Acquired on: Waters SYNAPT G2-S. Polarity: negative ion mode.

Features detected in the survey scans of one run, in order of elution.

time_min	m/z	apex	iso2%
3.52	285.9091	2.3e2	-
3.52	650.8671	1.5e2	-
3.52	404.8453	1.4e2	-
3.52	546.8384	1.3e2	-
3.58	121.0292	3.6e2	-
3.58	156.8948	2.9e2	-
3.58	762.5183	1.8e2	-
3.66	588.8975	6.3e2	-
3.66	268.8687	3.9e2	-
3.66	269.0467	3.7e2	-
3.66	311.1696	3.5e2	-
3.66	186.9387	2.1e2	-
3.72	335.8912	3.4e2	-
3.72	656.8890	2.9e2	-
3.72	102.9709	2.3e2	-
3.72	533.8431	1.9e2	-
3.72	802.5634	1.8e2	-
3.79	240.9032	4.3e2	-
3.85	254.9267	4.7e2	-
3.85	238.9304	3.4e2	-
3.85	764.5254	1.9e2	-
3.85	546.2856	1.7e2	-
3.85	534.8430	1.7e2	-
3.85	104.9530	1.7e2	-
3.91	588.9016	6.3e2	-
3.91	166.9108	4.4e2	-
3.91	376.0866	3.9e2	-
3.91	501.8637	3.0e2	-
3.91	218.9824	1.9e2	-
3.99	323.8554	3.4e2	-
3.99	394.8903	3.4e2	-
3.99	329.8398	1.4e2	-
4.05	365.8923	5.1e2	-
4.05	291.8840	3.7e2	-
4.05	420.8418	3.4e2	-
4.05	249.9644	2.9e2	-
4.05	601.8246	2.6e2	-
4.05	492.8065	2.3e2	-
4.12	297.9010	6.8e2	-
4.12	321.8591	2.3e2	-
4.18	171.1028	6.7e2	-
4.18	129.9756	3.0e2	-
4.18	118.9661	2.4e2	-
4.18	245.8948	2.0e2	-
4.26	443.8658	4.7e2	-
4.26	148.8998	2.7e2	-
4.26	100.9333	2.6e2	-
4.26	170.0459	2.0e2	-
4.26	669.8120	1.9e2	-
4.26	559.7958	1.8e2	-
4.26	468.8995	1.5e2	-
4.32	161.9256	3.8e2	-
4.32	196.9200	2.0e2	-
4.32	738.5122	1.7e2	-
4.38	274.8856	6.2e2	-
4.38	407.8504	5.0e2	-
4.38	118.9267	4.7e2	-
4.38	352.8546	4.0e2	-
4.38	328.9046	3.7e2	-
4.38	156.8948	3.5e2	-
4.38	439.8886	3.1e2	-
4.38	579.8385	1.3e2	-
4.45	167.9182	6.0e2	-
4.45	533.8347	4.3e2	-
4.45	318.8794	1.9e2	-
4.45	508.8763	1.7e2	-
4.45	385.9395	1.6e2	-
4.45	290.0884	1.6e2	-
4.45	600.3252	1.5e2	-
4.51	211.9080	5.4e2	-
4.51	336.8571	3.3e2	-
4.51	175.9599	3.2e2	-
4.51	497.8203	2.3e2	-
4.51	306.9190	2.3e2	-
4.51	391.8437	2.0e2	-
4.51	206.9734	1.7e2	-
4.51	602.8270	1.6e2	-
4.59	329.8732	5.2e2	-
4.59	359.8714	3.0e2	-
4.59	424.8191	2.8e2	-
4.59	565.8082	1.6e2	-
4.59	398.8872	1.6e2	-
4.65	254.9175	2.4e2	-
4.65	279.8569	2.1e2	-
4.65	611.8148	1.8e2	-
4.65	666.8440	1.3e2	-
4.73	146.9381	4.9e2	-
4.73	465.8487	4.7e2	-
4.73	160.8927	3.4e2	-
4.73	227.8849	2.4e2	-
4.73	146.9232	1.8e2	-
4.78	530.2797	4.6e2	-
4.78	163.9412	4.2e2	-
4.78	265.8278	2.6e2	-
4.78	536.8852	2.4e2	-
4.78	186.9397	2.3e2	-
4.78	233.9303	2.2e2	-
4.78	275.8894	1.7e2	-
4.78	830.5157	1.4e2	-
4.78	575.7966	1.1e2	-
